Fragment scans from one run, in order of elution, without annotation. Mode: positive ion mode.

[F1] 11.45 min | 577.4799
DOMINANT (50-100%): [227.1983,577.4782]
MAJOR (20-50%): [337.1000,575.4658]
MINOR (5-20%): [123.0807,135.0726,149.1084,165.0900,179.1434,183.0982,195.1047,228.2101,261.1096,283.1646,289.1807,319.1794,319.2247,321.2355,338.1020,562.4069]
TRACE (0-5%): [156.1057,365.1565]

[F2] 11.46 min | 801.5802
DOMINANT (50-100%): [117.0905,175.1348,496.3294,505.3386,797.6080,798.6249,799.5477,799.6415]
MAJOR (20-50%): [184.0722,201.1618,215.1428,226.9451,233.1694,313.1937,389.2540,447.2955,456.3214,506.3497,525.3478,621.4195,679.4675,796.5432]

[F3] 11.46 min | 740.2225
DOMINANT (50-100%): [157.1210,175.1320,233.1768]
MAJOR (20-50%): [117.0918,186.1245,206.1394,291.2150,389.2537,407.3036,447.2958,505.3328,506.3357,621.4174,680.4547,737.4943,737.5823]
MINOR (5-20%): [427.2915,456.3058,465.3363,563.3787,564.3775,679.4656]

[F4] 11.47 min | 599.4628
DOMINANT (50-100%): [343.2219,599.4671]
MAJOR (20-50%): [317.1739,319.1834]
MINOR (5-20%): [109.1006,112.1257,115.0826,127.0729,249.1843,255.2299,301.1774,301.2157,311.2030,312.1972,337.0960,341.2075,341.2859,345.2305,365.1317,397.3663,581.4560,597.4498]

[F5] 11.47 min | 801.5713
DOMINANT (50-100%): [799.5677]
MAJOR (20-50%): [158.9667,175.1297,244.1651,365.1405,599.4574,797.5967,798.5482,798.5807]
MINOR (5-20%): [101.1009,108.0827,127.0761,157.1270,173.1290,177.1172,270.7122,273.1981,343.9014,447.2959,448.2934,505.3220,738.5063]

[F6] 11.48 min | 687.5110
DOMINANT (50-100%): [401.2279,685.5013]
MAJOR (20-50%): [402.2368]
MINOR (5-20%): [403.2399,684.5649,687.5104]
TRACE (0-5%): [684.4849]

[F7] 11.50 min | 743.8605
DOMINANT (50-100%): [309.2782]
MAJOR (20-50%): [117.0903,175.1319,233.1737,273.1865,389.2541,505.3272,563.3754,679.4670,741.5334]
MINOR (5-20%): [115.0763,157.1193,186.1237,215.1434,234.1770,291.2150,302.2052,310.2802,447.2909,525.3548,547.4158,621.4200]

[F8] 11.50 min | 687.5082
DOMINANT (50-100%): [401.2291,685.4966]
MAJOR (20-50%): [402.2320]
MINOR (5-20%): [683.5624,685.4248,687.5062]
TRACE (0-5%): [403.2534]

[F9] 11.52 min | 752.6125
DOMINANT (50-100%): [227.1998,752.6064]
MINOR (5-20%): [135.1256,221.1599,228.2062,262.2535,290.1353,310.2835,467.2770,469.2997,470.3007,536.3099,685.4948,749.5080,750.5770]
TRACE (0-5%): [100.0718,137.0952,323.2592,411.3630,423.3523,689.0298,749.5585]

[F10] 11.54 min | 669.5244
DOMINANT (50-100%): [669.5248]
MINOR (5-20%): [228.2024,325.1941,365.1297,385.2324,387.2493,666.5745,667.5135,667.5637]
TRACE (0-5%): [151.1134,227.1984,247.1785,255.2292,319.1802,323.2084,323.2596,383.2069,387.2145,389.2357,396.2509,599.4561,666.4949]

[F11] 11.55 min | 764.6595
DOMINANT (50-100%): [283.2617]
MINOR (5-20%): [99.0421,121.0998,175.1111,184.0717,227.2002,233.1546,284.2648,309.2762,310.2808,319.2287,325.2735,369.2174,483.2694,547.4439,625.4877,626.4693,699.5076,761.5403,761.5739,762.5477,762.5930]

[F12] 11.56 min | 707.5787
DOMINANT (50-100%): [707.5777]
MAJOR (20-50%): [227.2001,365.1347]
MINOR (5-20%): [309.2792,310.2819,311.2952,366.1363]
TRACE (0-5%): [85.0994,135.1188,175.1121,228.2012,312.2899,337.1013,401.2483,704.5058,704.6017,705.5066]

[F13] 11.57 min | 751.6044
DOMINANT (50-100%): [751.6026]
MINOR (5-20%): [227.1994,310.2800,311.2807,749.5851]
TRACE (0-5%): [135.1152,155.0735,173.1518,178.1113,207.1378,309.2782,312.2969,317.2180,321.2371,363.2712,469.2803,471.2882,497.3541,532.8043,747.5431,748.5742,749.5359]

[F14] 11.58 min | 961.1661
DOMINANT (50-100%): [958.6815,959.6552,961.1653]
MAJOR (20-50%): [117.0898,157.1250,175.1314,679.4598,958.2006,959.1870]
MINOR (5-20%): [99.0806,115.0747,159.1390,197.1126,291.7243,447.2902,505.3512,534.3829,563.3743,621.4127,675.5054,911.6415,957.6813]

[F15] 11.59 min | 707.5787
DOMINANT (50-100%): [365.1341,707.5788]
MINOR (5-20%): [227.1991,309.2801,310.2832,311.2914,366.1369]
TRACE (0-5%): [269.2506,312.2973,389.2652,704.5128,705.5228]

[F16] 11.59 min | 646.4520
DOMINANT (50-100%): [175.1321,561.3558,643.4824]
MAJOR (20-50%): [117.0906,186.1203,215.1448,233.1734,291.2149,359.2167,389.2496,409.2664,438.2853,447.2911,496.3273,503.3217,505.3387,563.3744,620.4043,621.4241,644.4819]
MINOR (5-20%): [273.1976,605.4532]

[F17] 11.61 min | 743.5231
DOMINANT (50-100%): [117.0904,175.1322,233.1743,309.2755]
MAJOR (20-50%): [99.0809,115.0747,157.1234,186.1218,215.1428,255.1562,291.2161,389.2554,438.2864,447.2895,496.3293,505.3330,563.3770,621.4191,676.5840,679.4600,737.4988,741.5333]

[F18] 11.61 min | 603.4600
DOMINANT (50-100%): [319.1861]
MAJOR (20-50%): [601.4385,603.4553]
MINOR (5-20%): [121.1007,159.1175,165.0890,213.1655,223.1463,261.1112,291.1575,291.1968,317.1687,320.1912,321.2372,333.1942,343.2313,347.2195,365.1407,400.9776,438.8006,584.4416,601.4834]

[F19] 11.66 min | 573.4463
DOMINANT (50-100%): [227.1994]
MAJOR (20-50%): [261.1461]
MINOR (5-20%): [262.1495,291.1959,337.1028,573.4492]
TRACE (0-5%): [289.1833]

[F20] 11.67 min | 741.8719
DOMINANT (50-100%): [175.1319,233.1735]
MAJOR (20-50%): [117.0921,157.1206,186.1259,291.2139,389.2493,447.2955,448.2993,505.3324,563.3765,621.4138,676.5834,679.4577,737.5080,739.5872]
MINOR (5-20%): [273.1853,398.7809,409.7686,467.3106,496.3276,525.3516]

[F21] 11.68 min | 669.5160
DOMINANT (50-100%): [385.2335,669.5222]
MAJOR (20-50%): [325.1956,365.1340,387.2477]
MINOR (5-20%): [323.2509,326.1992,333.2144,344.2256,346.2516,366.1362,383.2157,386.2365,388.2581,505.3302,599.4824,665.5622,666.5649,667.4796,667.5161,667.5900,667.6205]

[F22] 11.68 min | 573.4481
DOMINANT (50-100%): [227.1997]
MAJOR (20-50%): [261.1462]
MINOR (5-20%): [261.1075,571.4388,573.4479]
TRACE (0-5%): [319.2195,337.1036]

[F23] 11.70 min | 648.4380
DOMINANT (50-100%): [337.1027]
MAJOR (20-50%): [447.2918,621.4153,648.4387]
MINOR (5-20%): [117.0902,175.1330,186.1225,233.1717,331.2123,338.1064,351.2247,371.2403,380.7434,389.2499,409.2653,438.2871,467.3113,505.3339,506.3354,563.3760,564.3787,645.5031]

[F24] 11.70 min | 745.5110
DOMINANT (50-100%): [117.0904,175.1322,186.1240,233.1720,309.2802,389.2511,409.2630,447.2862,496.3304,621.4218,676.5826,737.5025,743.5530,745.5074]
MAJOR (20-50%): [115.0759,291.2149,438.2933,467.3008,525.3485,583.8908,677.5906,679.4545]

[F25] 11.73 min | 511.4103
DOMINANT (50-100%): [227.1421,511.4161]
MINOR (5-20%): [95.0902,205.0428,219.1704,227.1922,228.1430,238.1132,240.2690,256.2687,259.0319,283.2659,307.2666,311.2522,365.1262,371.1528,399.3545,422.4626,447.2865]

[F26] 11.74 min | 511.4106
DOMINANT (50-100%): [227.1385]
MAJOR (20-50%): [228.1452,511.4135]
MINOR (5-20%): [91.0560,106.0742,121.1001,139.1072,164.9177,181.1314,240.2720,307.2621,422.4561]

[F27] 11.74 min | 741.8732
DOMINANT (50-100%): [117.0902,175.1319,233.1735,389.2484,447.2913,505.3371]
MAJOR (20-50%): [157.1241,176.1363,186.1226,244.1651,291.2136,349.2582,467.3095,496.8316,563.3721,621.4133,622.4194,676.5772,679.4595,737.5055,739.5148,739.6012]

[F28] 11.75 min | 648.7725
DOMINANT (50-100%): [337.1031,648.7744]
MAJOR (20-50%): [117.0900,175.1337,186.1235,380.2446,409.2636,447.2916,505.3317,621.4203]
MINOR (5-20%): [215.1471,233.1756,291.2113,313.1977,331.2068,338.1081,371.2375,389.2518,438.2851,496.8318,506.3288,563.3768]

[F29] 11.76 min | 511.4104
DOMINANT (50-100%): [227.1389]
MAJOR (20-50%): [511.4094]
MINOR (5-20%): [228.1425]
TRACE (0-5%): [307.2623]

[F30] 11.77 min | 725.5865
DOMINANT (50-100%): [725.5880]
MAJOR (20-50%): [227.1977,283.2600,723.5692]
MINOR (5-20%): [89.0612,111.0822,157.1036,255.2300,275.1639,284.2614,293.1412,387.2523,397.3779,403.2382,411.2511,441.2951,473.2885,657.5013,659.5218,721.5656,722.5978,723.5071]

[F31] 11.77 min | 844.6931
DOMINANT (50-100%): [433.3427]
MAJOR (20-50%): [434.3466,451.3489,664.6274]
MINOR (5-20%): [85.1027,261.2191,278.2483,435.3440,452.3590,453.3558,646.6191,662.6165,663.6094,665.6312,680.6149,681.6192,682.6281,841.5870]
TRACE (0-5%): [97.1216,474.3774,529.4205,531.4197]

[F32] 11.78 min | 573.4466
DOMINANT (50-100%): [227.1996]
MAJOR (20-50%): [233.1165,573.4489]
MINOR (5-20%): [228.2067,234.1172,261.1410,263.1595,291.1948,292.1955,337.1007,365.1327]
TRACE (0-5%): [145.1016]

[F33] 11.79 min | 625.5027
DOMINANT (50-100%): [625.4980]
MAJOR (20-50%): [183.1032,195.1027,317.1740,471.3802]
MINOR (5-20%): [99.0454,107.0824,109.0989,111.0393,155.1059,167.1087,196.1057,259.1778,307.2055,316.1561,339.1842,342.2165,343.2304,393.2781,411.2999,623.4655,623.5233]

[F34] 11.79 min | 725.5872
DOMINANT (50-100%): [283.2600,725.5891]
MAJOR (20-50%): [723.5775]
MINOR (5-20%): [113.0647,162.1433,167.0720,177.1152,183.1005,205.1692,227.1989,233.2303,269.1604,275.1659,284.2641,285.2677,331.1819,377.2289,399.4033,466.3721,469.2681,496.8402,722.6360]

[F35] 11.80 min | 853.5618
DOMINANT (50-100%): [365.1356]
MAJOR (20-50%): [366.1389,511.4108]
MINOR (5-20%): [137.0938,145.1028,187.1456,205.1322,209.1605,226.9585,243.2041,293.2269,309.3630,338.1182,341.3019,371.1046,429.2118,537.3520,849.6968,850.6841,851.5972,851.6553,853.5602]

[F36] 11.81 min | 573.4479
DOMINANT (50-100%): [227.2006]
MAJOR (20-50%): [233.1121,291.1950,573.4454]
MINOR (5-20%): [89.0613,147.0148,228.1981,261.1057,261.1410,262.1095,263.1583,289.1659,337.1148,365.1359,435.2842,571.4771]
TRACE (0-5%): [150.1408,169.1242,175.0312,262.1513,283.2632,290.2493]

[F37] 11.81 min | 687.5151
DOMINANT (50-100%): [401.2322,403.2450,685.4995,687.5206]
MAJOR (20-50%): [402.2282]
MINOR (5-20%): [135.1182,161.0934,166.9960,173.1318,249.1394,283.2634,307.2522,317.1696,337.3123,375.2102,387.2391,401.2858,404.2598,431.2834,443.3464,683.5429,684.5475]

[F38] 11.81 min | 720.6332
DOMINANT (50-100%): [283.2615]
MAJOR (20-50%): [284.2644]
MINOR (5-20%): [121.1035,165.0836,177.1123,227.1988,255.2262,312.2985,411.3748,717.5430,718.5233]
TRACE (0-5%): [137.1330,293.1434,311.2963,339.1939,603.5267]

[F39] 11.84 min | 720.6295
DOMINANT (50-100%): [283.2617]
MINOR (5-20%): [95.0960,121.1053,159.1139,175.1297,181.1173,227.1985,284.2664,285.2631,307.2564,309.2792,311.2906,325.2731,411.3538,717.5359,718.5314,718.5764]
TRACE (0-5%): [107.0879,184.1067,211.1709,310.2836,413.3787]

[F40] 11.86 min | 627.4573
DOMINANT (50-100%): [317.1704,471.3794,625.4989]
MAJOR (20-50%): [472.3808]
MINOR (5-20%): [95.0888,163.0711,183.1106,195.1050,233.1596,239.2773,277.1716,305.2139,315.1654,317.2087,319.1895,325.2820,337.1046,341.2026,343.2166,345.2096,371.2613,513.3926]

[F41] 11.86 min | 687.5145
DOMINANT (50-100%): [403.2444,685.5086,687.5186]
MAJOR (20-50%): [401.2329,404.2447]
MINOR (5-20%): [117.0955,157.1041,170.1606,245.2249,267.1569,283.2668,297.2744,309.1946,373.1918,375.2205,387.2066,389.2304,400.2731,411.3608,444.3497,631.4891,684.5241]

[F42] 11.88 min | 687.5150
DOMINANT (50-100%): [403.2422,687.5124]
MAJOR (20-50%): [401.2316,685.4896]
MINOR (5-20%): [117.0637,216.9277,283.2642,297.2841,301.1844,317.1657,343.2519,357.2035,395.3713,402.2395,404.2401,529.4557,666.6729,683.5313,684.5425,684.5928,685.5554]
TRACE (0-5%): [156.0929]

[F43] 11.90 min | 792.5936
DOMINANT (50-100%): [792.5950]
MINOR (5-20%): [789.5638]
TRACE (0-5%): [87.0438,115.0727,178.1359,183.1067,184.0717,261.2202,299.1893,309.2793,327.2306,331.2255,337.1056,353.2344,361.2657,378.2966,395.3871,475.3090,485.2756,506.3411,658.4967,790.5306]

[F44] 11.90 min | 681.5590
DOMINANT (50-100%): [337.1043,365.1339]
MAJOR (20-50%): [681.5607]
MINOR (5-20%): [227.1975,283.2612,284.2666,338.1070,366.1379,367.1444,679.5449]
TRACE (0-5%): [401.2267]

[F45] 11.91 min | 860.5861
DOMINANT (50-100%): [792.5948]
MAJOR (20-50%): [793.6005]
MINOR (5-20%): [91.0535,107.0867,128.1207,161.1298,193.1596,521.3203,543.4036,549.4319,662.6170,794.6318,857.5616,857.6532,858.6101]
TRACE (0-5%): [201.1188,245.0928,245.1867,289.1423,383.2717,557.4569,856.7106]

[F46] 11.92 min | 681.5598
DOMINANT (50-100%): [365.1344]
MAJOR (20-50%): [337.1038,366.1373,681.5633]
MINOR (5-20%): [283.2616,338.1064,679.5483]
TRACE (0-5%): [397.2642,401.2378]

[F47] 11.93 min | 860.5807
DOMINANT (50-100%): [792.5932]
MAJOR (20-50%): [793.5958]
MINOR (5-20%): [121.0981,133.0990,157.1218,164.9198,215.1797,223.1273,291.2173,331.1974,438.2863,497.8315,523.4081,533.3922,545.3528,662.6044,670.9858,794.6100,802.8757,856.6281,857.6100,858.6153]

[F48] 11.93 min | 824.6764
DOMINANT (50-100%): [255.2314]
MAJOR (20-50%): [824.6871]
MINOR (5-20%): [109.1034,177.1078,256.2282,271.2744,277.2208,283.2599,298.2820,311.2293,337.0986,338.1109,343.2292,359.2503,415.3177,483.3850,565.4261,821.6074,821.6599,822.5677,822.6575,822.7153]

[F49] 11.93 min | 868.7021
DOMINANT (50-100%): [255.2277,868.7029]
MAJOR (20-50%): [133.0911,866.6838]
MINOR (5-20%): [181.1208,192.1830,249.1717,256.2344,283.2632,307.2593,311.2911,389.1965,424.2302,465.3447,581.4175,665.4364,681.4766,711.5664,793.4796,803.5723,865.5909,865.6703]

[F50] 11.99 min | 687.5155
DOMINANT (50-100%): [403.2453,687.5171]
MAJOR (20-50%): [283.2644,404.2461,684.5506,685.5108]
MINOR (5-20%): [117.0782,117.0970,159.1181,217.1230,271.8377,297.2777,317.3296,389.2334,391.2332,401.2383,402.2321,405.2573,435.2866,525.8450,685.4821,685.5672]

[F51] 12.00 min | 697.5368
DOMINANT (50-100%): [413.2625,697.5428]
MAJOR (20-50%): [297.1667,695.5759]
MINOR (5-20%): [109.1041,141.0898,148.1214,221.1531,240.1459,266.1845,283.2661,289.1769,311.2983,355.2803,361.2379,385.2351,387.2514,401.2240,411.2458,551.5107,648.4579,695.5040]

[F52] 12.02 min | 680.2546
DOMINANT (50-100%): [365.1350]
MAJOR (20-50%): [337.1048,366.1386]
MINOR (5-20%): [283.2617,338.1074,395.2546]
TRACE (0-5%): [367.1437]

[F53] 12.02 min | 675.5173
DOMINANT (50-100%): [283.2619,365.1371,675.5168]
MAJOR (20-50%): [337.1073]
MINOR (5-20%): [233.1738,284.2627,301.1751,333.1685,389.2279,563.3906,673.5048]
TRACE (0-5%): [97.1112,309.2827,366.1467,451.2717,673.4564]

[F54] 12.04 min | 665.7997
DOMINANT (50-100%): [663.5543]
MINOR (5-20%): [117.0908,233.1737,365.1339,389.2502,447.2917,621.4169]
TRACE (0-5%): [157.1203,175.1294,325.1940,563.3729]

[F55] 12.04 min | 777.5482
DOMINANT (50-100%): [255.2308]
MAJOR (20-50%): [151.1102,283.2629,284.2672,297.2816,775.5829]
MINOR (5-20%): [147.1156,169.1169,177.1294,183.2080,184.0726,187.1038,211.0915,256.2308,338.2776,339.3286,461.2949,619.4730,705.6204,737.4962,773.6267,775.6336]

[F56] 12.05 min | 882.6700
DOMINANT (50-100%): [882.6619]
MAJOR (20-50%): [879.6603,880.6468]
MINOR (5-20%): [149.1057,203.1420,309.2455,309.2762,311.2910,339.0441,344.2711,365.1286,505.3355,513.3009,523.4312,557.4194,571.3362,670.4681,715.5574,812.7468,849.5950,880.3240,880.7141]

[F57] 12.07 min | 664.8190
DOMINANT (50-100%): [175.1312,233.1737,325.1985,365.1328,389.2435,447.2883,621.4127]
MAJOR (20-50%): [115.0742,117.0902,215.1476,267.1549,291.2116,311.2953,409.2698,429.2781,495.3221,505.3357,511.4138,619.4061,620.4053,622.4172,662.5126]

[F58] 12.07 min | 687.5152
DOMINANT (50-100%): [403.2469,687.5168]
MAJOR (20-50%): [402.2315,404.2478,684.5423,685.5026,685.5312]
MINOR (5-20%): [125.0663,133.1035,204.9169,279.2210,283.2641,297.2785,373.2036,377.2327,385.2299,429.3011,432.3198,465.2873,532.3465,583.4264,684.4804]

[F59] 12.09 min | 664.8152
DOMINANT (50-100%): [117.0901,175.1309,233.1758,291.2146,365.1313,447.2909]
MAJOR (20-50%): [186.1255,234.1778,273.1850,289.2109,325.1968,349.2587,389.2542,409.2659,445.2764,448.2967,467.8100,505.3328,511.4093,563.3705,621.4121,622.4198]

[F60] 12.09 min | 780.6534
DOMINANT (50-100%): [255.2299]
MAJOR (20-50%): [283.2635,297.2799,780.6523]
MINOR (5-20%): [109.1000,163.1090,171.1158,195.1363,239.1445,256.2314,284.2715,299.2608,336.2275,342.2946,411.3623,425.2557,438.2907,498.3325,746.5629,777.5400,778.5376,778.6197]

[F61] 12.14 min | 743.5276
DOMINANT (50-100%): [741.5836]
MAJOR (20-50%): [175.1342,233.1743,447.2885,679.4637,737.5103]
MINOR (5-20%): [117.0901,118.0939,157.1034,157.1201,159.1349,186.1255,215.1460,275.1819,282.1870,389.2580,397.3869,409.2737,449.3030,622.4453,739.6075,740.5884]

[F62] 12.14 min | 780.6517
DOMINANT (50-100%): [255.2316]
MAJOR (20-50%): [256.2300]
MINOR (5-20%): [81.0713,283.2636,297.0911,297.2779,497.3404,777.5654,777.6088,778.5485,780.6586]
TRACE (0-5%): [175.1503,186.1278,195.1459,221.1457,242.9155,273.2164,284.2625,338.1099,495.2829]

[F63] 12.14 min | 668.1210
DOMINANT (50-100%): [365.1316,447.2916,664.5594,665.5633,666.5562,668.1205]
MAJOR (20-50%): [115.0743,117.0910,157.1208,175.1348,186.1223,233.1747,291.2131,371.2433,389.2496,409.2596,438.2854,467.3058,505.3330,511.4046,563.3737,621.4186]

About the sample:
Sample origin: Homo sapiens
MS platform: maXis
Study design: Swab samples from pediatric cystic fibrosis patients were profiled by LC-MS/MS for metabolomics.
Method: maXis LC-MS/MS
Clinical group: pediatric cystic fibrosis
Dataset: Pediatric CF samples
